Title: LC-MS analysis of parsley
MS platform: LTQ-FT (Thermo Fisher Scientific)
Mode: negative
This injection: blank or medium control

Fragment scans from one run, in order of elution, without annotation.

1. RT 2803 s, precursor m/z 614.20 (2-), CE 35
strong (>30%): 529.00 557.66 567.76 568.91 596.03 596.95
medium (5-30%): 400.09 447.23 479.89 519.55 546.35 547.06 551.76 570.49 587.39 606.37

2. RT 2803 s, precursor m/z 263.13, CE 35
strong (>30%): 245.08
medium (5-30%): 185.11 201.23 218.95 227.14
weak (<5%): 151.22 228.14 235.17 241.52

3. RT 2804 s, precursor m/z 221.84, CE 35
strong (>30%): 203.17 203.92
medium (5-30%): 100.89 124.98 176.98 216.72
weak (<5%): 79.91 135.22 146.28 159.85 174.77 177.93 193.09 201.05 221.80

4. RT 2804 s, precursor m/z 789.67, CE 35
strong (>30%): 688.00 720.59 725.80 771.05 771.93 772.64 780.66 789.72
medium (5-30%): 774.88

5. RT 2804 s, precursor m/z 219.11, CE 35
strong (>30%): 201.09
medium (5-30%): 201.88
weak (<5%): 172.92 175.06 177.05 185.20 203.15

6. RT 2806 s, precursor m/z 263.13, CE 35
strong (>30%): 245.15
medium (5-30%): 185.07 201.20 219.01 227.17 244.02
weak (<5%): 151.15 203.21 217.09 229.24 254.04 263.13

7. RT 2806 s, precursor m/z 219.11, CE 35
strong (>30%): 201.07
medium (5-30%): 201.93
weak (<5%): 172.97 175.05 182.70 185.19 203.18

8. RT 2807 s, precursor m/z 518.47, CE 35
strong (>30%): 471.99 483.40 499.89 500.90
medium (5-30%): 238.14 281.02 304.97 382.88 391.20 413.12 417.75 422.42 432.86 441.53 446.89 472.62 474.04 475.39 482.40
weak (<5%): 433.71 477.24

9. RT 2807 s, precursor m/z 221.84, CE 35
strong (>30%): 203.26 204.00
medium (5-30%): 154.85 175.29 178.15 201.14 206.96 221.73
weak (<5%): 177.50 178.99 186.71

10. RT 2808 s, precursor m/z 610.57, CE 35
strong (>30%): 322.45 427.51 433.00 551.82 560.49 563.78 588.06 589.62 591.40 592.84 610.72
medium (5-30%): 274.31 301.29 434.97 465.36 521.12 541.69 554.85 565.00 572.00 592.20 603.86

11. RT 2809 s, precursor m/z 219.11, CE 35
strong (>30%): 201.09
medium (5-30%): 201.90
weak (<5%): 172.78 175.03 182.96 203.18

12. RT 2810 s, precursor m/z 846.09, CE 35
strong (>30%): 732.32 817.66
medium (5-30%): 743.81 792.09 828.23

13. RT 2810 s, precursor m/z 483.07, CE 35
strong (>30%): 437.01
medium (5-30%): 349.07 354.23 356.95 361.02 387.03 393.04 401.36 403.39 409.90 414.95 419.23 446.13 447.36 464.99 469.03 480.98
weak (<5%): 253.04 395.92 418.06 465.84

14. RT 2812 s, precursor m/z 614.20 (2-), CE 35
strong (>30%): 535.38 552.19 568.07 568.81 569.95 588.82 593.17 595.81 604.09
medium (5-30%): 465.55 519.82 530.23 576.21 577.90 599.99 633.79 650.97

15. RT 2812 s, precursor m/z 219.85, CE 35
strong (>30%): 201.09 201.97
weak (<5%): 175.33 203.23 204.91 219.90

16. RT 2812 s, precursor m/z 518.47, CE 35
strong (>30%): 341.63 392.23 444.83 447.26 472.06 473.19 474.15 475.02 486.47 499.91 501.63
medium (5-30%): 166.87 261.00 369.39 415.01 429.95 433.27 446.39 480.86 482.44 500.82 509.23

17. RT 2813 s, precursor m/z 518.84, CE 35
strong (>30%): 249.06 314.03 329.17 343.21 403.10 412.20 445.11 459.05 473.60 475.48 481.97 483.11 499.10 499.98 501.61 504.17
medium (5-30%): 372.32 389.26 401.10 447.07 472.36 500.62

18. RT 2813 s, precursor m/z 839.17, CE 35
strong (>30%): 750.93 767.97 795.07 810.45
medium (5-30%): 724.99 793.79 799.78 811.77 820.86 821.77 839.37

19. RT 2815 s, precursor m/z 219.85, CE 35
strong (>30%): 201.12 202.04
weak (<5%): 175.07 203.23 219.83

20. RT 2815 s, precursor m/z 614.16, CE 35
strong (>30%): 312.41 523.87 567.63 570.08 596.15 596.97
medium (5-30%): 499.81 500.79 514.13 517.24 518.00 528.81 544.51 550.99 554.78 556.92 570.72 590.11 594.93

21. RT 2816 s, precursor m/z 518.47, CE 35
strong (>30%): 370.17 389.20 472.32 480.25 497.98 500.46 501.55
medium (5-30%): 234.93 255.03 261.84 385.30 390.47 422.24 426.11 429.13 446.24 449.81 474.11 474.84 482.49 483.36 499.81

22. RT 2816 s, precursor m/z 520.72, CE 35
strong (>30%): 473.98 474.81 501.94 502.88
medium (5-30%): 339.61 361.08 371.87 385.03 425.17 436.43 457.02 477.09 482.29 484.27 485.38 489.87 494.69 500.51 503.59 520.99

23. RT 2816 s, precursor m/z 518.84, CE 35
strong (>30%): 410.95 473.10 482.44 500.38 501.01 509.56
medium (5-30%): 197.10 415.41 429.27 453.38 472.38 475.12 483.57 496.34 499.26 504.83 513.31
weak (<5%): 299.45

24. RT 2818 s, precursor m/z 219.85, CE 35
strong (>30%): 201.15 202.12
weak (<5%): 175.07 203.10 219.92

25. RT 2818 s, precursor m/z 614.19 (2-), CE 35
strong (>30%): 567.73
medium (5-30%): 224.76 389.18 452.32 517.81 553.04 558.07 568.95 569.95 571.02 576.30 577.72 594.32 596.07 604.42 614.22
weak (<5%): 476.10 568.34 596.80 605.79

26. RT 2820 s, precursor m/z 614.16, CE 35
strong (>30%): 441.17 506.84 529.31 533.89 546.41 554.87 567.72 568.87 571.01 577.97 587.32 591.50 596.47 613.76
medium (5-30%): 452.93 518.31 573.05 595.87

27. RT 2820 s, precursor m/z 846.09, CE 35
strong (>30%): 750.56 777.53 820.03 828.07 830.94
medium (5-30%): 799.35 824.69

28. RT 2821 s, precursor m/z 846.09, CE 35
strong (>30%): 684.71 723.51 800.85 801.80
medium (5-30%): 462.14 758.46 785.69 832.01

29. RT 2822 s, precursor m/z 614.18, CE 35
strong (>30%): 567.85
medium (5-30%): 211.26 356.08 395.39 422.00 453.14 460.38 518.24 523.18 528.74 546.53 549.07 549.95 570.12 571.18 596.08 596.78 597.89

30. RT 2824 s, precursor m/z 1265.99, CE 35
strong (>30%): 1106.20 1259.70
medium (5-30%): 1006.36 1213.20 1259.00

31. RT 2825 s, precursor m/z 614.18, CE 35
strong (>30%): 408.59 466.14 595.96 605.12
medium (5-30%): 206.74 353.45 433.80 519.13 523.93 553.34 570.36 582.25 591.15 591.93 596.81

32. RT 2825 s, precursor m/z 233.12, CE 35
strong (>30%): 215.12
weak (<5%): 187.00 189.07 217.23 233.13

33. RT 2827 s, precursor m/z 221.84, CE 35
strong (>30%): 203.10 203.96
medium (5-30%): 177.10 181.91 185.82 206.05
weak (<5%): 90.95 111.16 174.96 177.89 180.09 201.25 221.90

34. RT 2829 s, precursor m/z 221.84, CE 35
strong (>30%): 203.20 203.87
medium (5-30%): 149.12 164.23 204.90 206.79 216.53 221.97
weak (<5%): 79.09 201.11 202.17 205.51

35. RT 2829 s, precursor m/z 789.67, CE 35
strong (>30%): 649.80 676.34 693.35 741.44 743.08 768.66 771.63 780.18 781.15 789.70
medium (5-30%): 546.18 756.19 774.01

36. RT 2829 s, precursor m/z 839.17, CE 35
strong (>30%): 309.24 755.06 792.82 820.97 839.36
medium (5-30%): 726.88 758.33 765.61 777.42

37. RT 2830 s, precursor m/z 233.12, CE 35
strong (>30%): 215.10
weak (<5%): 189.00 217.15 233.10

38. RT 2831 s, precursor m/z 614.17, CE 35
strong (>30%): 550.63 567.66 574.27 605.06
medium (5-30%): 226.17 255.92 403.27 466.18 489.64 517.78 538.52 546.98 559.80 570.95 571.77 577.61 590.84 594.39
weak (<5%): 529.26 569.75 585.73 596.08

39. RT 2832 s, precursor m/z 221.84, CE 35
strong (>30%): 203.15 203.86
medium (5-30%): 177.04 177.97
weak (<5%): 163.03 176.19 192.90 205.12 207.25 222.07

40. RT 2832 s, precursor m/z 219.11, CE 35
strong (>30%): 201.09
medium (5-30%): 201.88
weak (<5%): 172.87 175.04 203.08

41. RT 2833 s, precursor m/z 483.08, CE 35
strong (>30%): 197.17 303.20 436.48 439.56 447.11 451.24 464.86 474.01 482.89
medium (5-30%): 162.93 175.13 311.04 351.14 387.15 392.92 394.98 414.88 421.16 423.71 437.51 444.98 460.88

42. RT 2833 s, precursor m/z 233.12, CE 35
strong (>30%): 215.19
medium (5-30%): 188.95
weak (<5%): 217.12 233.21

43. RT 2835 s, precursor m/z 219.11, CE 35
strong (>30%): 201.11
medium (5-30%): 201.88
weak (<5%): 174.98 202.99

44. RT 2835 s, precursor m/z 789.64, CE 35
strong (>30%): 679.05 753.93
medium (5-30%): 597.20 718.14 731.28 745.08 770.53 771.88 781.61

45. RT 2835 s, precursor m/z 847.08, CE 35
strong (>30%): 753.81 801.03 810.89 828.86 838.64
medium (5-30%): 585.05 761.70 847.33

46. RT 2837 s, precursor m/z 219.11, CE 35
strong (>30%): 201.09
medium (5-30%): 201.83
weak (<5%): 173.06 174.99 182.97 203.02

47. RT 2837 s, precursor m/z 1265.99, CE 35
strong (>30%): 1106.12
medium (5-30%): 1005.75 1224.84

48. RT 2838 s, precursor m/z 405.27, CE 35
strong (>30%): 359.12
medium (5-30%): 241.19 327.08 331.17 341.46 359.85 360.75 361.55 370.09 387.09
weak (<5%): 128.80 272.92 309.05 316.98 319.36 332.23 364.95 369.26 373.24 378.02 387.86 390.59

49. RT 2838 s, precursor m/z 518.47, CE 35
strong (>30%): 472.31 482.50 499.81 500.42 518.75
medium (5-30%): 216.00 399.95 430.00 433.25 441.93 457.38 462.01 475.20 508.47
weak (<5%): 483.37

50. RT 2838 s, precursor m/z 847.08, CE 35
strong (>30%): 709.22 811.55 829.00
medium (5-30%): 581.20 772.42 800.92

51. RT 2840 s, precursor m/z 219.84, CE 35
strong (>30%): 201.09 202.01
weak (<5%): 175.17 203.14

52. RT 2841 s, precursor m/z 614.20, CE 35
strong (>30%): 557.17 568.04 568.95 591.44 596.10 605.50
medium (5-30%): 525.87 528.63 529.98 539.97 540.87 552.45 559.33 578.58 594.20 598.32

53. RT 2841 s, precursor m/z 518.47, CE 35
strong (>30%): 482.22 499.90 500.82
medium (5-30%): 362.97 391.26 400.13 421.61 434.89 464.51 472.54 473.23 475.55 495.95
weak (<5%): 426.02 428.01 437.53

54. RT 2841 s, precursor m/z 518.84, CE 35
strong (>30%): 423.27 472.33 473.35 475.28 482.27 500.74 501.44
medium (5-30%): 385.10 389.50 391.23 427.25 432.63 453.24 456.88 483.00 497.99 509.46 517.07 518.97
weak (<5%): 323.33

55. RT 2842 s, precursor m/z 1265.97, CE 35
strong (>30%): 1006.12 1106.18

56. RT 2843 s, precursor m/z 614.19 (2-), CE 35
strong (>30%): 325.88 368.10 542.76 567.77 571.98 576.75 578.48 586.22 586.83 590.46 596.08 616.51
medium (5-30%): 398.03 485.77 515.22 525.89 545.73 569.78 580.46 593.71 653.75

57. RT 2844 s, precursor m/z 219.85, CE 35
strong (>30%): 201.07 202.04
weak (<5%): 175.13 203.16 219.90

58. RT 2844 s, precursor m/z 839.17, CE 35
strong (>30%): 792.82 793.81 806.81 821.95
medium (5-30%): 725.89 810.28 813.62 820.69 824.29

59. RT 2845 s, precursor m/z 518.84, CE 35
strong (>30%): 473.07 475.21 480.52 482.18 497.12 500.95 518.76
medium (5-30%): 305.98 333.90 407.06 413.08 419.20 423.27 435.06 446.17 483.04 490.99 504.38

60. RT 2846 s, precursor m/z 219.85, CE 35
strong (>30%): 201.13 201.94
weak (<5%): 175.10 202.94 219.85

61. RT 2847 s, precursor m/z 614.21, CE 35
strong (>30%): 436.56 516.34 552.36 567.80 569.58 570.52 582.45 591.91 595.73
medium (5-30%): 330.38 361.92 401.36 467.10 524.41 525.45 533.79 545.14 547.03 548.81 553.95 580.94 593.86

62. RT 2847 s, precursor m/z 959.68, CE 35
strong (>30%): 901.98 911.85 913.83 930.44 942.16
medium (5-30%): 938.62 940.92

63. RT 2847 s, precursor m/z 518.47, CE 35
strong (>30%): 472.29 478.00 482.30 486.55 500.06 509.51
medium (5-30%): 177.73 220.89 405.20 423.35 425.07 428.90 433.89 438.18 445.90 450.83 474.06 501.07 504.07 518.71
weak (<5%): 314.03
